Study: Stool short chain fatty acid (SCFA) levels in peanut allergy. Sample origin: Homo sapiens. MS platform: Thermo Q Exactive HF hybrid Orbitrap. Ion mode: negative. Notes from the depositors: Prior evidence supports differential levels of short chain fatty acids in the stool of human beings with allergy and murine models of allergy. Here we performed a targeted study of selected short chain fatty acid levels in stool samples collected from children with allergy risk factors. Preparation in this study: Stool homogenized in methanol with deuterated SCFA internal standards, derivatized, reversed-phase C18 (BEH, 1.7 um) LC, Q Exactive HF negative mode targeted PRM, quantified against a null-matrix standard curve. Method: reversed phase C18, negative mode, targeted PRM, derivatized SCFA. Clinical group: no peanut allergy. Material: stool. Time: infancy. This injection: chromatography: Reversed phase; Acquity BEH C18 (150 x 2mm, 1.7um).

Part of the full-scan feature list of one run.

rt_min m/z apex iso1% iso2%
6.78 288.9148 5.3e3 - -
6.78 239.1288 5.9e3 - -
6.79 355.1265 1.7e4 - -
6.80 180.9229 1.0e4 - -
6.80 180.9293 8.5e3 - -
6.80 328.1073 6.2e3 - -
6.80 207.0507 5.5e3 - -
6.80 171.8311 5.3e3 - -
6.80 286.9123 5.2e3 - -
6.80 153.9324 5.0e3 - -
6.81 192.0660 6.9e3 - -
6.81 191.9311 6.3e3 - -
6.81 256.8950 5.6e3 - -
6.83 295.8819 5.8e3 - -
6.83 202.9605 5.4e3 - -
6.83 227.0535 4.7e3 - -
6.84 196.8846 4.9e3 - -
6.84 171.8311 6.7e3 - -
6.84 318.8751 6.7e3 - -
6.85 165.0297 1.2e4 - -
6.85 243.0874 5.6e3 - -
6.85 176.8834 5.9e3 - -
6.86 163.8966 1.4e4 - -
6.86 327.1274 1.1e4 - -
6.86 252.0626 1.1e4 - -
6.86 277.0671 8.6e3 - -
6.86 298.1565 5.7e3 - -
6.86 241.1081 5.2e3 - -
6.86 193.9261 5.0e3 - -
6.87 261.8510 9.9e3 - -
6.87 235.8615 9.6e3 - -
6.87 231.1236 6.5e3 - -
6.87 249.9187 6.3e3 - -
6.87 391.8972 6.2e3 - -
6.87 330.1465 5.8e3 - -
6.87 181.9313 4.8e3 - -
6.87 174.9141 1.5e4 - -
6.87 283.9471 7.9e3 - -
6.87 343.8939 7.1e3 - -
6.87 180.9118 7.0e3 - -
6.87 321.9427 6.2e3 - -
6.87 162.9117 5.8e3 - -
6.87 204.9563 5.7e3 - -
6.88 207.0601 8.7e3 - -
6.88 411.8551 7.0e3 - -
6.88 376.9041 1.0e4 - -
6.89 290.8736 1.0e4 - -
6.89 235.9918 8.0e3 - -
6.89 207.8776 5.3e3 - -
6.89 174.9975 1.3e4 - -
6.89 324.0839 9.3e3 - -
6.89 188.8870 8.8e3 - -
6.89 379.9222 6.5e3 - -
6.90 324.9428 1.3e4 - -
6.90 160.9144 1.2e4 - -
6.90 173.1176 5.8e3 - -
6.90 277.0969 1.4e4 - -
6.90 401.9258 1.4e4 - -
6.90 201.9056 1.1e4 - -
6.90 166.9425 9.8e3 - -
6.90 200.9858 9.2e3 - -
6.90 369.9060 8.6e3 - -
6.90 193.0501 7.3e3 - -
6.91 252.0748 2.0e4 - -
6.91 305.0008 1.4e4 - -
6.91 354.0323 9.8e3 - -
6.91 271.1190 9.6e3 - -
6.91 274.9603 9.4e3 - -
6.91 343.1587 8.0e3 - -
6.91 314.9982 7.6e3 - -
6.91 310.9983 2.0e4 - -
6.91 339.9661 1.9e4 - -
6.91 174.9963 1.8e4 - -
6.91 331.0403 1.7e4 - -
6.91 389.0247 1.6e4 - -
6.91 235.9904 1.1e4 - -
6.91 424.0193 1.1e4 - -
6.91 168.9482 9.5e3 - -
6.91 390.8747 9.1e3 - -
6.91 251.0066 8.3e3 - -
6.92 234.7612 1.7e4 - -
6.92 230.8997 1.5e4 - -
6.92 313.0290 1.4e4 - -
6.92 388.0114 1.3e4 - -
6.92 181.0156 1.2e4 - -
6.92 251.1486 1.2e4 - -
6.92 415.9857 2.1e4 - -
6.92 153.0519 2.1e4 - -
6.92 293.0305 1.9e4 - -
6.92 301.1204 1.8e4 - -
6.92 329.1517 1.0e4 - -
6.93 182.9767 1.8e4 - -
6.93 322.0220 1.3e4 - -
6.93 160.9140 7.7e3 - -
6.93 195.0933 7.5e3 - -
6.93 482.1280 2.2e4 - -
6.93 244.9854 1.9e4 - -
6.93 289.1203 1.5e4 - -
6.93 180.9292 9.5e3 - -
6.93 352.1312 8.8e3 - -
6.94 321.0316 2.1e4 - -
6.94 169.0912 1.9e4 - -
6.94 345.1830 1.5e4 - -
6.94 172.0972 1.5e4 - -
6.94 197.0812 6.8e3 - -
6.94 197.1087 2.1e4 - -
6.94 359.0301 1.7e4 - -
6.94 295.0283 1.7e4 - -
6.94 447.1551 1.4e4 - -
6.94 165.0549 9.6e3 - -
6.94 179.9805 7.8e3 - -
6.94 462.8796 7.4e3 - -
6.95 174.9141 1.7e4 - -
6.95 168.9477 1.0e4 - -
6.95 232.7638 1.8e4 - -
6.95 171.0268 1.4e4 - -
6.95 159.9811 1.2e4 - -
6.95 185.0425 1.0e4 - -
6.95 282.9366 1.0e4 - -
6.95 356.9242 9.0e3 - -
6.95 349.9949 7.8e3 - -
6.95 230.7659 1.8e4 - -
6.95 342.9477 1.3e4 - -
6.95 317.0620 1.2e4 - -
6.95 298.8875 1.1e4 - -
6.95 320.8864 8.8e3 - -
6.95 198.0787 7.5e3 - -
6.96 327.9742 1.5e4 - -
6.96 231.0873 1.4e4 - -
6.96 239.0535 1.3e4 - -
6.96 274.9605 9.9e3 - -
6.96 294.8853 9.7e3 - -
6.96 224.9127 8.2e3 - -
6.96 183.1020 7.6e3 - -
6.97 306.0499 1.7e4 - -
6.97 211.0915 1.5e4 - -
6.97 282.9498 1.0e4 - -
6.97 245.1605 1.0e4 - -
6.97 248.8871 9.6e3 - -
6.97 265.0308 9.5e3 - -
6.97 200.9858 9.4e3 - -
6.97 388.8915 9.1e3 - -
6.97 249.9346 8.1e3 - -
6.97 158.8921 8.1e3 - -
6.97 159.9644 5.9e3 - -
6.97 390.8920 5.8e3 - -
6.97 330.1465 5.5e3 - -
6.97 352.9955 1.7e4 - -
6.97 305.9715 1.4e4 - -
6.97 233.9466 1.3e4 - -
6.97 180.9229 1.1e4 - -
6.97 254.9057 1.1e4 - -
6.97 215.9260 1.0e4 - -
6.97 269.1033 9.2e3 - -
6.97 287.9059 9.2e3 - -
6.97 288.9535 8.3e3 - -
6.97 325.9066 7.3e3 - -
6.98 322.0658 2.0e4 - -
6.98 307.8906 1.5e4 - -
6.98 453.1299 8.8e3 - -
6.98 218.3209 8.7e3 - -
6.98 390.8747 6.6e3 - -
6.98 392.8701 6.5e3 - -
6.98 186.9386 6.3e3 - -
6.98 221.9026 1.1e4 - -
6.98 438.8743 7.5e3 - -
6.98 469.9134 6.7e3 - -
6.98 320.9039 8.9e3 - -
6.98 236.9363 8.7e3 - -
6.98 200.9190 8.6e3 - -
6.98 307.9693 7.7e3 - -
6.98 160.8919 7.6e3 - -
6.98 342.9665 7.5e3 - -
6.98 184.8891 6.9e3 - -
6.98 200.9401 6.6e3 - -
6.98 156.0657 6.5e3 - -
6.98 321.9428 5.5e3 - -
6.98 187.8882 5.2e3 - -
6.99 401.9259 1.5e4 - -
6.99 317.9514 1.3e4 - -
6.99 250.9648 1.0e4 - -
6.99 317.8924 9.2e3 - -
6.99 284.9248 7.1e3 - -
6.99 222.9108 6.9e3 - -
6.99 264.9286 5.2e3 - -
6.99 308.9589 1.2e4 - -
6.99 169.0499 6.3e3 - -
6.99 202.9605 5.1e3 - -
7.00 413.2008 1.3e4 - -
7.00 197.0813 7.7e3 - -
7.00 165.0549 6.6e3 - -
7.00 171.0192 5.3e3 - -
7.00 309.8566 7.4e3 - -
7.00 244.8881 7.0e3 - -
7.00 156.9149 6.8e3 - -
7.00 181.9312 5.2e3 - -
7.00 312.1723 4.8e3 - -
7.01 162.0188 1.2e4 - -
7.01 157.0861 6.2e3 - -
7.01 243.0874 5.1e3 - -
7.01 209.0790 1.2e4 - -
7.01 168.9481 7.5e3 - -
7.01 488.8289 6.5e3 - -
7.01 162.9117 5.8e3 - -
7.01 358.8613 5.7e3 - -
7.01 244.8975 5.5e3 - -
7.01 283.9470 4.8e3 - -
7.01 239.9349 4.7e3 - -
7.02 169.0862 5.3e3 - -
7.02 180.8123 5.1e3 - -
7.02 350.8586 5.1e3 - -
7.03 295.8819 5.9e3 - -
7.03 207.9843 4.9e3 - -
7.03 288.9006 7.1e3 - -
7.03 316.0941 5.4e3 - -
7.03 208.9605 4.9e3 - -
7.04 323.9006 8.8e3 - -
7.04 285.0513 5.0e3 - -
7.04 459.1702 4.9e3 - -
7.04 179.0343 7.2e3 - -
7.04 159.8859 4.9e3 - -
7.05 180.9296 8.2e3 - -
7.05 166.0138 6.4e3 - -
7.05 196.8942 6.2e3 - -
7.05 237.9243 4.8e3 - -
7.05 213.0554 1.1e4 - -
7.05 255.8221 1.1e4 - -
7.05 168.9482 7.9e3 - -
7.05 255.1239 7.5e3 - -
7.05 202.9179 5.2e3 - -
7.05 306.9378 5.0e3 - -
7.06 235.8615 7.1e3 - -
7.06 216.9282 8.9e3 - -
7.07 210.9496 7.6e3 - -
7.07 316.8971 7.2e3 - -
7.07 384.8940 4.9e3 - -
7.08 399.9201 1.0e4 - -
7.08 286.9124 5.5e3 - -
7.08 259.1189 4.9e3 - -
7.08 396.8822 5.2e3 - -
7.08 189.8701 5.1e3 - -
7.08 239.0536 5.0e3 - -
7.09 180.9295 7.9e3 - -
7.09 226.1104 5.0e3 - -
7.09 216.0129 4.8e3 - -
7.09 201.0764 5.8e3 - -
7.09 176.9223 5.8e3 - -
7.10 174.9142 1.4e4 - -
7.10 235.8615 8.8e3 - -
7.10 292.9091 1.1e4 - -
7.10 171.8312 7.6e3 - -
7.10 204.9663 6.7e3 - -
7.10 288.9149 4.8e3 - -
7.11 417.9255 6.3e3 - -
7.11 179.0343 5.8e3 - -
7.11 187.8882 4.9e3 - -
7.11 391.8973 4.8e3 - -
7.11 199.9208 1.1e4 - -
7.12 181.0159 8.9e3 - -
7.12 154.0137 6.7e3 - -
7.12 360.8582 6.5e3 - -
7.12 259.9095 5.5e3 - -
7.12 369.9060 8.0e3 - -
7.12 164.8947 5.8e3 - -
7.12 175.0604 5.1e3 - -
7.12 311.0962 5.0e3 - -
7.12 287.0446 1.1e4 - -
7.12 180.9295 8.2e3 - -
7.12 241.0388 6.8e3 - -
7.12 398.8869 5.9e3 - -
7.12 263.8895 5.1e3 - -
7.13 179.9020 7.0e3 - -
7.13 223.0281 5.5e3 - -
7.13 163.0393 5.1e3 - -
7.13 160.9145 8.2e3 - -
7.13 343.8939 6.3e3 - -
7.13 187.0606 5.7e3 - -
7.13 168.8355 5.5e3 - -
7.13 352.8731 4.9e3 - -
7.13 237.9243 4.8e3 - -
7.13 255.9509 4.8e3 - -
7.14 305.9178 8.2e3 - -
7.14 264.9286 5.1e3 - -
7.14 207.8775 4.8e3 - -
7.14 174.9143 1.4e4 - -
7.14 235.8617 9.1e3 - -
7.14 191.9311 5.5e3 - -
7.15 162.8383 7.5e3 - -
7.15 424.8187 5.2e3 - -
7.15 187.8730 8.2e3 - -
7.15 176.8835 5.1e3 - -
7.16 325.8624 9.9e3 - -
7.16 316.8750 5.5e3 - -
7.16 181.9312 5.1e3 - -
7.16 231.8631 4.9e3 - -
7.16 367.9069 4.9e3 - -
7.16 193.9317 4.7e3 - -
7.16 249.0745 1.4e4 - -
7.16 242.0573 1.1e4 - -
7.16 218.9700 1.1e4 - -
7.16 222.8857 1.0e4 - -
7.16 242.8748 6.5e3 - -
7.16 173.1176 5.8e3 - -
7.16 335.1504 5.2e3 - -
7.16 345.9020 5.0e3 - -
7.16 273.9236 5.8e3 - -
7.16 295.9055 4.9e3 - -
7.16 180.9119 4.9e3 - -
7.17 322.8933 5.0e3 - -
7.18 154.9227 8.8e3 - -
7.18 317.1509 8.6e3 - -
7.18 225.1130 6.4e3 - -
7.18 329.8387 5.9e3 - -
7.18 385.8802 5.0e3 - -
7.18 180.9296 8.7e3 - -
7.18 219.8623 6.4e3 - -
7.18 244.8975 5.9e3 - -
7.18 234.7614 5.8e3 - -
7.18 389.8920 5.7e3 - -
7.18 266.9947 5.3e3 - -
7.18 219.8452 5.2e3 - -
7.18 385.9393 5.0e3 - -
7.18 207.9845 4.8e3 - -
7.19 290.9034 9.0e3 - -
7.19 210.9367 7.1e3 - -
7.19 312.9356 5.5e3 - -
7.19 387.1489 5.4e3 - -
7.19 159.8860 4.8e3 - -
7.19 235.8616 8.2e3 - -
7.19 462.8797 5.2e3 - -
7.20 174.9142 1.3e4 - -
7.20 171.8313 7.8e3 - -
7.20 255.0333 6.2e3 - -
7.20 170.8701 5.1e3 - -
7.21 285.0514 4.9e3 - -
7.21 345.8645 5.7e3 - -
7.22 321.9428 6.3e3 - -
7.22 241.1082 4.9e3 - -
7.22 351.9012 7.4e3 - -
7.23 341.0893 8.2e3 - -
7.23 180.9299 8.1e3 - -
7.23 369.8612 6.9e3 - -
7.23 273.1346 5.3e3 - -
7.23 205.0115 4.9e3 - -
7.23 196.8943 5.8e3 - -
7.24 238.8898 4.9e3 - -
7.24 257.8192 1.0e4 - -
7.24 225.1130 5.2e3 - -
7.24 163.0393 5.2e3 - -
7.24 187.0606 5.0e3 - -
7.25 365.1407 5.2e3 - -
7.25 296.9481 5.1e3 - -
7.25 225.9154 7.9e3 - -
7.25 173.1176 6.7e3 - -
7.25 191.9309 5.0e3 - -
7.25 373.9054 4.8e3 - -
7.25 171.8313 7.2e3 - -
7.25 187.0137 7.0e3 - -
7.26 266.9102 7.0e3 - -
7.26 193.9262 5.7e3 - -
7.26 181.9313 5.0e3 - -
7.26 468.8972 5.4e3 - -
7.26 301.0943 5.4e3 - -
7.26 159.8859 4.8e3 - -
7.26 168.9231 4.7e3 - -
7.27 216.9282 6.5e3 - -
7.28 209.8334 1.4e4 - -
7.28 235.9921 7.6e3 - -
7.28 226.9006 5.6e3 - -
7.28 259.1189 4.9e3 - -
7.28 209.1853 6.0e3 - -
7.28 411.8552 5.7e3 - -
7.29 174.9144 1.4e4 - -
7.29 315.8640 6.9e3 - -
7.29 430.9287 5.8e3 - -
7.29 207.8776 4.9e3 - -
7.29 235.8613 9.0e3 - -
7.29 171.8312 7.0e3 - -
7.29 398.8869 5.6e3 - -
7.29 153.9324 5.5e3 - -
7.30 306.9378 5.6e3 - -
7.30 163.0392 5.5e3 - -
7.30 202.9605 5.1e3 - -
7.30 242.8752 5.7e3 - -
7.31 159.9644 4.8e3 - -
7.31 290.8736 7.9e3 - -
7.31 344.1257 6.5e3 - -
7.31 186.9387 5.8e3 - -
7.31 291.8748 5.7e3 - -
7.31 329.8388 5.7e3 - -
7.31 207.0507 5.4e3 - -
7.32 309.8797 1.7e4 - -
7.32 367.9068 4.8e3 - -
7.32 182.0644 1.8e4 - -
7.32 214.1445 1.5e4 - -
7.32 180.9292 9.0e3 - -
7.32 162.9117 7.0e3 - -
7.32 335.8967 5.2e3 - -
7.32 433.8371 5.1e3 - -
7.33 154.9896 9.2e3 - -
